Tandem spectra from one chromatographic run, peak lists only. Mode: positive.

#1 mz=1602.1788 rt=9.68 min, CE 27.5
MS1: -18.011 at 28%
124.9999 22
184.0740 999
185.0767 43

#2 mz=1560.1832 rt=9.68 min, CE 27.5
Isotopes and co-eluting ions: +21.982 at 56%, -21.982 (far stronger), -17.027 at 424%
124.9998 23
146.9814 43
184.0739 999
185.0764 44
198.0890 35
623.5096 26
624.5106 37
808.5820 28

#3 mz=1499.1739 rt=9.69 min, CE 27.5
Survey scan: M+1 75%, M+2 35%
125.0010 22
184.0739 999

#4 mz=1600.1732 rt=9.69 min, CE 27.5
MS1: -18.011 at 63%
124.9997 29
184.0739 999
821.5520 21

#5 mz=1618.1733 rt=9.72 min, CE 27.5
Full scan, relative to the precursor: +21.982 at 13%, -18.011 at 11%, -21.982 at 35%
125.0003 29
184.0741 999
198.0898 21

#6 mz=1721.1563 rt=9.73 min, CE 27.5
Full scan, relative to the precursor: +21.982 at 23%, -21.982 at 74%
125.0000 34
146.9817 52
184.0740 999
649.5214 71
650.5222 54
773.5143 31
857.9476 27
893.3488 27
1238.4193 28
1559.8092 30

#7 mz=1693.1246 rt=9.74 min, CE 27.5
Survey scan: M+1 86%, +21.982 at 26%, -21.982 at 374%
146.9821 404
184.0738 321
601.5226 237
623.5065 999
747.5023 334
806.5726 282
830.1658 85
901.6631 81
1276.0535 86
1380.5247 89

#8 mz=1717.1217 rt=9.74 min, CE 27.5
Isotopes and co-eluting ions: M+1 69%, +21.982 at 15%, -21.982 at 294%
146.9818 420
184.0734 141
623.5012 302
624.5009 242
625.5212 140
647.5018 999
747.4919 153
771.5026 401
830.5745 213
1050.2080 131

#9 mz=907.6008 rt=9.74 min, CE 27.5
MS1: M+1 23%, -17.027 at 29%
91.9494 999
257.0392 186
544.0071 183
778.8751 175

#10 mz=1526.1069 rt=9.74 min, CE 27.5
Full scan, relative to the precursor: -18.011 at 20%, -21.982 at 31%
125.0002 31
184.0740 999
185.0775 88
823.8087 21
838.1153 24

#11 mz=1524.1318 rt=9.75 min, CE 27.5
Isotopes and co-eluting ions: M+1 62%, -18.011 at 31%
125.0005 49
125.1486 36
133.3477 35
184.0739 999
491.5548 43
529.4096 41
811.0168 42
1077.9642 41
1240.8292 46
1476.0176 44

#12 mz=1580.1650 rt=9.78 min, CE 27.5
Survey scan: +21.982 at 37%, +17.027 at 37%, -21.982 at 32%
124.9998 24
146.9818 29
184.0739 999
198.0888 22
623.5086 23
784.5861 24

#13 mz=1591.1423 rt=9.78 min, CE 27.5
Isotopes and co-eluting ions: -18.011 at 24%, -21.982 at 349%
146.9821 379
184.0740 999
198.0887 80
601.5207 81
623.5038 514
624.5048 341
747.4973 185
748.5046 113
806.5773 213
807.5764 99

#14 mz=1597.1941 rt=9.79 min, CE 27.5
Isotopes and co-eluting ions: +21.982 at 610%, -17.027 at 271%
124.9998 32
146.9818 65
184.0739 999
185.0779 136
186.0774 44
450.5626 22
623.5078 25
710.8830 30
999.4370 26
1292.6079 30

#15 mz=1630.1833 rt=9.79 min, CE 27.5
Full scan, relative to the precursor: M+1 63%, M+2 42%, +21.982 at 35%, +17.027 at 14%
124.9998 38
146.9817 93
184.0739 999
198.0890 43
601.5219 42
602.5272 44
623.4976 55
624.5100 41
650.5250 41
834.5985 38

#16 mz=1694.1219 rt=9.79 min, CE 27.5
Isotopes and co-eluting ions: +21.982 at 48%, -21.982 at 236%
146.9821 615
184.0737 855
535.7579 173
601.5310 185
623.5051 999
624.5089 462
747.5004 492
806.2812 161
806.5707 349
1308.1075 184

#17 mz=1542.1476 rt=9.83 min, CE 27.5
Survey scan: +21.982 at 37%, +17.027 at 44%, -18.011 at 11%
125.0002 42
184.0739 999
1418.6841 22

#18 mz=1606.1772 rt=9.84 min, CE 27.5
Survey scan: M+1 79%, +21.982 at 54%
124.9997 31
146.9821 36
184.0739 999
185.0768 33
601.5229 22
650.5199 20
1421.8759 20

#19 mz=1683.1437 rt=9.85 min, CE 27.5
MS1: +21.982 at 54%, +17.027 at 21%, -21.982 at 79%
146.9815 235
184.0740 999
291.2081 93
310.2032 109
453.0235 107
623.5024 292
635.5074 153
636.5079 167
646.5574 134
798.4344 122

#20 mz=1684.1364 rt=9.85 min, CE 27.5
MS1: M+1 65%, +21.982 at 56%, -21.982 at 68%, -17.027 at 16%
146.9823 317
184.0740 999
327.2959 113
563.0316 116
623.5081 201
635.5026 187
636.5125 250
649.5248 238
1396.4617 171
1461.9155 169

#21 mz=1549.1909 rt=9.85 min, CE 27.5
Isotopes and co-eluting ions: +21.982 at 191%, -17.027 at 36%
146.9818 93
165.6092 33
165.7620 36
184.0738 999
218.9186 38
304.6329 45
315.7266 45
344.7060 58
499.1919 46
601.8760 57

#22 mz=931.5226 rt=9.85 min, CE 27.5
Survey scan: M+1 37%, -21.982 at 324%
71.0873 74
91.9516 325
286.9911 999
337.0614 74
363.1436 70
391.1091 73
455.3283 70
458.5409 78
465.4384 72
931.5339 182

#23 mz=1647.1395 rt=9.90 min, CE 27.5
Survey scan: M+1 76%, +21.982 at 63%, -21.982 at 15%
124.9997 34
146.9815 47
184.0740 999
185.0770 30
266.5595 31
295.0159 31
412.6409 30
478.7491 32
507.4024 33
546.4247 32

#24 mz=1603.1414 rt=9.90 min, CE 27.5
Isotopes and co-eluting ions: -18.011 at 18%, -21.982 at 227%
146.9823 513
184.0740 999
548.5831 133
623.5038 428
624.5092 256
635.5018 507
636.5125 194
747.5004 137
759.4990 278
819.5817 170

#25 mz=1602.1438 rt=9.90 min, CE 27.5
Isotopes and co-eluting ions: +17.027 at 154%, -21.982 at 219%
146.9818 457
184.0741 999
198.0896 167
623.5007 676
635.5041 623
747.4997 399
759.4915 257
818.5756 199
859.6152 165
1282.2323 157

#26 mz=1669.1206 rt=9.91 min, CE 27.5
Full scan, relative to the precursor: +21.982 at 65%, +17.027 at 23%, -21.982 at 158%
146.9817 485
184.0735 531
452.5099 138
601.5223 179
623.5032 999
647.4933 154
747.5047 346
776.8845 160
806.5651 328
1634.9335 192

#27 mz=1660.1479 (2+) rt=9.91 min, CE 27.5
250.7466 486
410.1816 601
474.1446 686
673.5267 740
806.5746 999
856.7388 826

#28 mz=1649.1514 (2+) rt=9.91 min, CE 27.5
330.9984 619
623.4995 999
785.5777 863
819.8493 917
893.6547 880
1077.5615 871
1747.2758 860

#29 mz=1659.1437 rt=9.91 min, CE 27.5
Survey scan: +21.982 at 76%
120.4317 50
125.0000 56
146.9822 189
184.0742 999
185.3411 58
288.4375 67
748.1418 90
1111.5781 111
1256.9113 97

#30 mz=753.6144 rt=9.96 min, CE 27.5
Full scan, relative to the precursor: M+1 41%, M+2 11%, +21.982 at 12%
86.0966 34
184.0741 999

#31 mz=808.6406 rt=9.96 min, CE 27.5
86.0967 52
184.0740 999
185.0776 31

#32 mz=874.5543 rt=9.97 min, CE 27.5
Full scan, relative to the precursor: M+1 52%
86.0967 334
91.9477 80
91.9537 110
146.9822 720
184.0740 163
601.5167 149
623.4080 56
623.5034 999
747.4946 333
806.5746 217

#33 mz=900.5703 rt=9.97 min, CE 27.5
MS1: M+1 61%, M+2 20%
86.0966 390
91.9524 198
146.9822 796
184.0742 158
237.0734 66
627.5359 160
649.5189 999
773.5179 330
794.3030 76
832.5740 201

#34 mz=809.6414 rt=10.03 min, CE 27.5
86.0967 46
184.0740 999
185.0775 120

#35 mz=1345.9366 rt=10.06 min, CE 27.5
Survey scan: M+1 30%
495.2667 589
496.2706 773
497.2737 398
551.3316 440
552.3327 999
553.3373 536
607.3909 405
608.3953 793
609.4011 524
664.4594 392

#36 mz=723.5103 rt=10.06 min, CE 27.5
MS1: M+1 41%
55.0288 61
60.0554 26
439.2042 168
495.2675 999
551.3302 811
607.3929 379
663.4557 66

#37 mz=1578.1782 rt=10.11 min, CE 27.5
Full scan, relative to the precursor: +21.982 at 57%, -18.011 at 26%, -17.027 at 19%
125.0001 30
146.9823 103
184.0739 999
198.0899 26
611.5010 89
623.5034 107
735.5016 39
747.5010 36
794.5845 34
806.5638 41

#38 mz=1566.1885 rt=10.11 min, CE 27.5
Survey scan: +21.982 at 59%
146.9822 83
184.0739 999
198.0896 25
589.5225 27
611.5020 112
735.4949 68
794.5807 58

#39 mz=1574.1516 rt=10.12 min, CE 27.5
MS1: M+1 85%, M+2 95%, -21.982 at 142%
146.9823 634
184.0735 642
607.5101 282
611.5059 161
623.5018 793
649.5222 181
731.4993 999
747.4996 399
790.5822 181
806.5723 233

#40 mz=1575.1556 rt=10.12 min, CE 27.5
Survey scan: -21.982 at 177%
146.9821 758
184.0737 999
607.5158 270
623.5031 881
624.5120 431
731.5021 870
732.5071 465
747.4942 290
790.5716 360
806.5740 235

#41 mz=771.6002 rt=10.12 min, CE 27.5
86.0967 47
184.0740 999
185.0774 294
186.0783 208
187.0811 22

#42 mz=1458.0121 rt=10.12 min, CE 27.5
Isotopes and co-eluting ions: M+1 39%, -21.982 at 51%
146.9825 592
184.0737 999
212.8205 100
611.5023 474
612.5018 328
735.4941 137
779.2846 103
794.5623 120
1320.9629 124
1379.9463 100

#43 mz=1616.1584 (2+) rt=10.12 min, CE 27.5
611.5057 179
623.5010 901
649.5219 999
731.5020 251
747.4955 579
757.5222 224
773.5098 523
794.5723 268
806.5656 696
832.5843 646

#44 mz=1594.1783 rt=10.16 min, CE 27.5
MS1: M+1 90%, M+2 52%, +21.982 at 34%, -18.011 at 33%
125.0004 31
146.9819 26
184.0740 999
623.5139 20
784.5914 23
810.6153 21

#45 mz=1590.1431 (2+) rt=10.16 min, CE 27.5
601.5222 133
611.5013 129
623.5029 999
624.5048 120
735.4957 95
747.4955 534
757.5200 160
794.5701 126
806.5704 759
807.5757 104

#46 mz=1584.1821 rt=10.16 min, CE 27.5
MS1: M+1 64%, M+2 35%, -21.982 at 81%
146.9821 117
184.0740 999
185.0779 76
611.4972 59
623.5043 122
624.5126 44
731.5084 61
747.4991 43
757.5209 48
806.5739 40

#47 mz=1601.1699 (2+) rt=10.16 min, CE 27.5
623.5029 999
624.5078 537
731.5033 433
747.4976 506
748.5023 380
757.5172 990
758.5220 636
806.5642 582
816.5909 651
817.5906 463

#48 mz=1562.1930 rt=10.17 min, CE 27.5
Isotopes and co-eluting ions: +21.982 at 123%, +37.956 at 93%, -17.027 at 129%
124.9998 28
146.9824 73
184.0739 999
198.0893 30
607.5110 32
611.5046 45
623.5042 26
731.4969 62
735.4984 29
794.5806 34

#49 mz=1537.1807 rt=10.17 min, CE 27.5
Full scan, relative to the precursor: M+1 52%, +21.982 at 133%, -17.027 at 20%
125.0007 45
146.9827 22
184.0739 999
185.0780 59
996.7032 20

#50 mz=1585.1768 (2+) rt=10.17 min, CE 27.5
611.5062 343
623.5019 999
624.5049 480
731.5022 238
735.4982 275
747.4950 573
757.5182 291
794.5669 384
806.5703 950
807.5685 562

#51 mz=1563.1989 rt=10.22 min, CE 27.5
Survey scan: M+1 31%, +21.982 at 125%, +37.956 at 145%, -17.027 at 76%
124.9994 23
146.9819 64
184.0740 999
185.0777 56
387.7562 20
458.4882 21
623.5078 50
624.5051 32
747.4950 30
1298.1638 35

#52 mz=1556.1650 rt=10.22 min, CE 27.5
125.0001 23
184.0739 999
623.5063 21
772.5795 22
784.5886 22

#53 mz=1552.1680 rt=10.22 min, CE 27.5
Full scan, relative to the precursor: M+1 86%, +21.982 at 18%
125.0003 27
184.0739 999
623.5081 23
768.5923 29

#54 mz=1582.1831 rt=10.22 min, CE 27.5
124.9996 24
146.9817 34
184.0739 999
185.0774 34
198.0895 24
623.5024 62
747.5034 30

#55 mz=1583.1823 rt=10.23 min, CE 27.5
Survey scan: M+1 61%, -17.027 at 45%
124.9998 32
146.9823 54
184.0739 999
185.0776 58
198.0895 22
623.5021 90
624.5051 45
731.5041 24
747.5023 38
806.5756 21

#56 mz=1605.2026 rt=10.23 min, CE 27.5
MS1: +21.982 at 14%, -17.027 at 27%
146.9823 113
184.0739 999
185.0770 56
198.0895 40
623.5005 140
624.5032 59
649.5207 75
650.5256 37
747.5010 54
806.5724 43

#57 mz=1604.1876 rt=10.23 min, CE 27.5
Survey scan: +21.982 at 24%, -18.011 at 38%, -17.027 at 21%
146.9822 141
184.0739 999
198.0892 38
611.5057 32
623.5021 208
624.5047 92
649.5189 97
650.5248 43
747.4989 98
806.5728 77

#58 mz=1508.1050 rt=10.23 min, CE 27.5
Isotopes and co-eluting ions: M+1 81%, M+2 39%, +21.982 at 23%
125.0001 42
184.0739 999
784.5754 20

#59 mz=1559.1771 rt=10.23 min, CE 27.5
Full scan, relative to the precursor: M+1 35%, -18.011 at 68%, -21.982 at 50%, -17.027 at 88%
124.9996 32
146.9821 27
184.0740 999
185.0774 116
186.0778 48
623.5019 32
1490.8625 22

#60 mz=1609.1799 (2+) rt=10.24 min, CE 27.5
623.5030 999
624.5021 391
649.5218 391
673.5225 300
747.4954 500
748.4979 192
757.5196 240
806.5657 791
807.5737 307
832.5872 190

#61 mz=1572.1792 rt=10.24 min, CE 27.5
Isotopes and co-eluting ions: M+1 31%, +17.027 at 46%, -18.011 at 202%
146.9819 56
184.0740 999
185.0771 163
186.0778 59
623.5042 101
624.5095 47
747.5018 46
806.5628 40
1232.4695 33
1335.9523 36

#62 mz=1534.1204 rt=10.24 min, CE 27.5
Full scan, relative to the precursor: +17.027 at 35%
125.0006 36
184.0739 999
185.0772 50
623.4999 24
885.1730 21
1118.0912 23

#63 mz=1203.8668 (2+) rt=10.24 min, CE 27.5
623.5024 999
624.5058 409
633.5252 205
649.5148 179
731.5014 222
747.4932 431
748.5001 183
757.5167 572
806.5692 581
816.5923 270

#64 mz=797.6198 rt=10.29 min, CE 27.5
86.0967 39
184.0740 999
185.0777 206
186.0786 113

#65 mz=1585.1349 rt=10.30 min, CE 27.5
125.0000 32
184.0739 999
185.0777 62
623.5068 35
738.5964 26
835.5926 33
844.1827 26
1066.5994 29
1120.8641 28
1301.1072 32

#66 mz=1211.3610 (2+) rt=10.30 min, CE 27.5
358.5722 320
597.8773 402
623.5005 999
649.5140 661
651.5460 350
673.5186 795
747.4928 612
856.5892 553
1160.4644 425
1286.7689 441

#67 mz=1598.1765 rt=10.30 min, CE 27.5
146.9820 93
184.0740 999
185.0772 126
617.8731 69
623.5047 90
673.5274 99
694.7023 68
797.5134 76
824.2661 73
978.6117 75

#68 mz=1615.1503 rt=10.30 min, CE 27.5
146.9818 584
184.0744 780
198.0913 186
334.9291 145
570.5248 241
623.5049 630
649.5190 193
673.5208 999
674.5231 468
797.5140 309

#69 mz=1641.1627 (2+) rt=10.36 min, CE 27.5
623.5031 519
624.5046 280
673.5190 999
674.5219 526
747.4971 281
797.5117 553
798.5115 318
806.5715 348
856.5847 548
857.5862 377

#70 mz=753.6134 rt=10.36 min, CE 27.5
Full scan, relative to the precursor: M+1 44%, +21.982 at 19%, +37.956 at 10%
86.0967 104
91.9536 24
146.9822 60
184.0740 999
570.5240 237
694.5167 72

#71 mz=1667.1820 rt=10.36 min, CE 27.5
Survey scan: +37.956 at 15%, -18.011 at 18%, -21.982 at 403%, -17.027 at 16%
146.9821 432
184.0740 614
649.5199 482
650.5250 263
673.5187 999
674.5234 648
773.5128 192
797.5128 377
798.5092 241
856.5829 262

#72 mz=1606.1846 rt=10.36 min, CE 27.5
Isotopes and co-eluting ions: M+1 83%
125.0001 25
146.9819 25
184.0740 999
185.0766 21
198.0901 23
673.5222 45
834.6054 25

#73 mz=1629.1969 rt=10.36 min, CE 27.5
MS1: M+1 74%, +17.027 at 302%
125.0000 44
146.9824 130
184.0740 999
185.0768 53
198.0890 42
649.5217 54
673.5192 243
674.5234 113
797.5117 92
856.5888 54

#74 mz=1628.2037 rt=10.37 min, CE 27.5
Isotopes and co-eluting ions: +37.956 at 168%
146.9825 127
184.0740 999
198.0901 44
611.5068 43
623.5103 38
673.5187 194
674.5260 36
694.5173 32
797.5139 91
856.5964 43

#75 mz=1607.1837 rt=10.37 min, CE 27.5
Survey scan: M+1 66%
125.0003 32
146.9824 38
184.0740 999
185.0770 78
198.0896 22
673.5251 50
674.5220 42
797.5159 26
834.6017 21

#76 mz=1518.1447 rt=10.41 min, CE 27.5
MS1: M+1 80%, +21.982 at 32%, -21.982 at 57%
125.0001 27
146.9824 71
184.0740 999
198.0899 30

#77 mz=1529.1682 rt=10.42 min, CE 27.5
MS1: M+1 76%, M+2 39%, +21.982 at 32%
125.0004 22
146.9823 122
184.0739 999
185.0775 41
328.5041 28
403.8781 22
599.5014 32
650.0492 27
697.4749 29
858.8247 27

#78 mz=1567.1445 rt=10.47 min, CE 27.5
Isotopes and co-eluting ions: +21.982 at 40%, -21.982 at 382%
146.9822 720
184.0739 999
573.4875 139
577.5239 226
599.5020 553
600.5052 205
623.5034 202
673.5184 207
723.4974 342
782.5720 310

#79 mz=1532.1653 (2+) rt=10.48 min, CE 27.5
599.5021 643
600.5074 180
723.4957 540
724.5021 231
760.5893 485
761.5966 178
772.5958 186
782.5683 999
783.5698 501
1532.1667 171

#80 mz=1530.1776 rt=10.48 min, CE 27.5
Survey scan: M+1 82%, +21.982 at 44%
146.9822 251
184.0739 999
198.0904 40
573.4860 47
577.5220 52
599.5024 145
600.5046 56
723.4932 74
782.5676 90
783.5678 40

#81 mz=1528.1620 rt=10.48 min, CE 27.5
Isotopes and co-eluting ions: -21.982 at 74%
125.0002 34
146.9822 68
184.0740 999
198.0902 39
570.5228 28
599.4985 54
694.5145 31
723.4883 29
768.5875 28
782.5714 28

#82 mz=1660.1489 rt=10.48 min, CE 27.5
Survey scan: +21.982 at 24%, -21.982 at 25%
126.9627 47
153.8058 48
154.8282 50
158.9012 54
184.0739 999
225.3942 71
243.3023 69
268.6189 74
347.0587 93
437.0350 85

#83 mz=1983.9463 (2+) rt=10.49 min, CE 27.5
599.5026 445
600.5061 291
673.5196 319
723.4971 550
782.5716 999
783.5745 396
797.5177 312
856.5878 350
2471.0315 221
2616.9504 255

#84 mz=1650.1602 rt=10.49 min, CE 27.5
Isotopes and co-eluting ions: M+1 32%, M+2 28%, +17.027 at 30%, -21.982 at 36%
124.9995 34
184.0740 999
185.0771 68
288.2989 28
400.3441 29
645.6551 32
760.5900 53
1060.6718 37
1081.7490 43
1323.7595 38

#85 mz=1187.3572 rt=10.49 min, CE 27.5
86.0967 302
87.9348 134
91.9533 999
146.9820 921
224.1247 161
263.9508 173
599.5045 292

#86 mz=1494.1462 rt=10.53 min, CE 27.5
125.0002 25
184.0740 999
734.5716 26
760.5869 24

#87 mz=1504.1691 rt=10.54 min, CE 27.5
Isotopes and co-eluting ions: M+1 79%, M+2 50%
125.0003 27
184.0740 999

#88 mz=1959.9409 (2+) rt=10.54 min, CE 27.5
577.5220 194
599.5026 653
600.5068 183
673.5185 220
723.4958 627
724.5004 211
782.5699 999
783.5759 300
797.5206 163
856.5878 175

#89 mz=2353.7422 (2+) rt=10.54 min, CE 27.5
599.5049 359
600.5081 252
649.5138 137
673.5223 152
723.4946 563
724.5016 186
782.5692 999
783.5772 360
784.5695 130
808.5876 140

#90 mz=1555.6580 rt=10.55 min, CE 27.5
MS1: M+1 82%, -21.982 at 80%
146.9822 275
184.0740 999
198.0901 59
577.5219 110
599.5013 318
600.5053 80
723.4989 154
724.5045 57
749.5139 65
782.5727 202

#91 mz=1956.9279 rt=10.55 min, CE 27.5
146.9823 556
184.0737 646
577.5237 510
599.5032 980
600.5063 332
723.4941 652
724.5041 339
782.5654 999
783.5768 349
1026.8463 153

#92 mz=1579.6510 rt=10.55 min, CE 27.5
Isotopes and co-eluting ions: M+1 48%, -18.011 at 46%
146.9818 275
184.0741 999
599.5052 442
632.2380 116
673.5247 240
674.5252 114
697.7192 115
723.4960 177
782.5732 180
1448.2455 135

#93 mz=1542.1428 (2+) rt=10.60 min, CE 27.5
577.5205 208
599.5029 689
723.4957 670
782.5696 999
783.5709 23
1542.1571 25

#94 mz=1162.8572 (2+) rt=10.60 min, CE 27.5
198.0902 35
467.2590 42
577.5219 361
578.5248 99
599.5029 999
600.5066 246
723.4964 734
724.5002 217
782.5692 870
783.5737 252

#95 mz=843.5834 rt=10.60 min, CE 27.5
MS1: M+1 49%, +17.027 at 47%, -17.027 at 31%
66.9590 161
91.9495 999
91.9558 319
263.0714 173
382.4496 139
468.9162 151
490.5353 161
548.0906 151
621.6157 163
714.3386 186

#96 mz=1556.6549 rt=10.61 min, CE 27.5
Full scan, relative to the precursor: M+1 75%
146.9823 662
184.0741 999
577.5198 216
599.5021 493
600.5070 302
625.5182 219
723.4961 323
724.5004 194
782.5698 385
783.5745 145

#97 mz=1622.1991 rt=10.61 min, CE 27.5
118.0832 35
184.0741 999
185.0776 53
213.0958 50
540.5769 62
649.5039 67
892.3065 74

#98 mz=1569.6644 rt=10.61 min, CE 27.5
146.9823 456
184.0740 999
577.5244 138
599.5024 176
600.5071 171
625.5181 222
626.5230 172
723.4980 144
724.4999 115
782.5724 114

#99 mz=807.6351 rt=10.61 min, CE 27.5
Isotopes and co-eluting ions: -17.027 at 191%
86.0967 48
91.9512 204
146.9822 33
184.0740 999
185.0779 70
455.3336 20

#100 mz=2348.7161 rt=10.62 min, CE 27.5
184.0737 999
393.4839 160
532.3807 157
577.5175 200
599.5035 631
600.5067 161
723.4963 360
782.5722 469
783.5760 208
1160.2045 186

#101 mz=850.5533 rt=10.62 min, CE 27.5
86.0968 375
91.9540 315
146.9823 999
184.0739 581
577.5236 212
599.5038 555
653.1075 119
723.4911 484
757.6379 130
782.5670 255

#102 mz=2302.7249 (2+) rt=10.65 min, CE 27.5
577.5211 113
599.5029 452
600.5064 93
723.4962 476
724.4983 103
774.6045 38
782.5696 999
783.5729 219
1542.1548 90
1543.1582 48

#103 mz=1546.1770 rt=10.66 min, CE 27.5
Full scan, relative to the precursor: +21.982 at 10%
125.0002 30
184.0740 999
185.0775 51
198.0897 21

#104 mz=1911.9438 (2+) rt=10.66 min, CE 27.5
577.5195 150
599.5027 533
600.5057 118
723.4962 494
724.4982 164
760.5883 407
761.5934 120
782.5692 999
783.5728 328
1542.1495 96

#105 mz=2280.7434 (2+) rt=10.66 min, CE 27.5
652.8257 23
760.5878 999
761.5904 213
774.6041 53
782.5718 34
1318.8734 30
1520.1770 236
1521.1796 152
2563.0042 32
3111.5383 29

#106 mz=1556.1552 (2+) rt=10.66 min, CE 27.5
577.5214 228
599.5027 742
600.5051 270
625.5182 285
723.4958 673
724.4982 279
749.5132 190
782.5696 999
783.5721 388
808.5872 384

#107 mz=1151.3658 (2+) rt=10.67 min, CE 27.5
184.0740 999
450.9277 62
504.3566 113
599.5049 210
723.5040 235
760.5934 168
782.5701 234
783.5812 116
1303.8387 78
1787.8086 73

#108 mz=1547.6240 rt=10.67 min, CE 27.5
125.0002 29
184.0740 999
185.0774 67
198.0897 20

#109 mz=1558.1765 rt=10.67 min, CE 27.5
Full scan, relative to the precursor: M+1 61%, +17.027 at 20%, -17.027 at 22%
146.9821 122
184.0740 999
198.0893 51
504.3474 55
599.5036 85
600.5070 63
625.5182 73
723.4962 54
782.5692 53
783.5780 50

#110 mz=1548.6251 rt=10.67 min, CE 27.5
125.0002 29
184.0740 999
185.0774 119
186.0783 21

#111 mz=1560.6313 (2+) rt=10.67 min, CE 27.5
478.3317 244
504.3468 999
577.5169 236
599.5064 365
625.5223 259
723.4970 260
782.5644 391
1180.3550 248
1180.8545 378
1560.6106 328

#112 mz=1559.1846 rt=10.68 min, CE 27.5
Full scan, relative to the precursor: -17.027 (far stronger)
124.9998 35
146.9819 72
184.0739 999
185.0766 64
198.0895 42
504.3484 34
599.4988 41
600.5067 57
625.5197 38
1291.9052 27

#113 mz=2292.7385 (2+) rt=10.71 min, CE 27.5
599.4992 299
723.4968 297
760.5937 504
782.5754 999
783.5698 243
1444.9276 209
1605.9934 230
1606.4686 224
2801.9048 244
3176.3584 252

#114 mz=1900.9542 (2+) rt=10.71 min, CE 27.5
322.2415 127
539.7769 139
609.0111 163
645.1870 157
760.5867 999
761.5892 272
790.0732 169
1520.1711 214
1720.7921 206
3029.5632 220

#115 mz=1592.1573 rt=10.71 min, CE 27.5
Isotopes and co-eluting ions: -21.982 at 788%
146.9822 581
184.0737 103
198.0893 84
577.5201 234
599.5031 637
649.5184 999
723.4974 314
773.5097 313
782.5732 311
832.5861 291

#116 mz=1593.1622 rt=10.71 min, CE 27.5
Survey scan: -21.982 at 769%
146.9822 862
184.0739 308
599.5024 651
600.5067 315
649.5191 999
650.5217 585
723.4943 367
773.5125 345
782.5721 323
832.5882 279

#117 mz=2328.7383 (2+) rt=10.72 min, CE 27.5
599.5029 450
600.5030 129
625.5190 128
649.5178 118
723.4960 501
724.5009 184
749.5103 129
782.5698 999
783.5718 341
808.5847 190

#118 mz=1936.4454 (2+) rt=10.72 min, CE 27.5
577.5217 145
599.5030 484
600.5043 185
625.5154 117
723.4952 538
724.5014 197
749.5059 130
782.5695 999
783.5739 412
808.5811 207

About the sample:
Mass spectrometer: Thermo Q Exactive Orbitrap
Study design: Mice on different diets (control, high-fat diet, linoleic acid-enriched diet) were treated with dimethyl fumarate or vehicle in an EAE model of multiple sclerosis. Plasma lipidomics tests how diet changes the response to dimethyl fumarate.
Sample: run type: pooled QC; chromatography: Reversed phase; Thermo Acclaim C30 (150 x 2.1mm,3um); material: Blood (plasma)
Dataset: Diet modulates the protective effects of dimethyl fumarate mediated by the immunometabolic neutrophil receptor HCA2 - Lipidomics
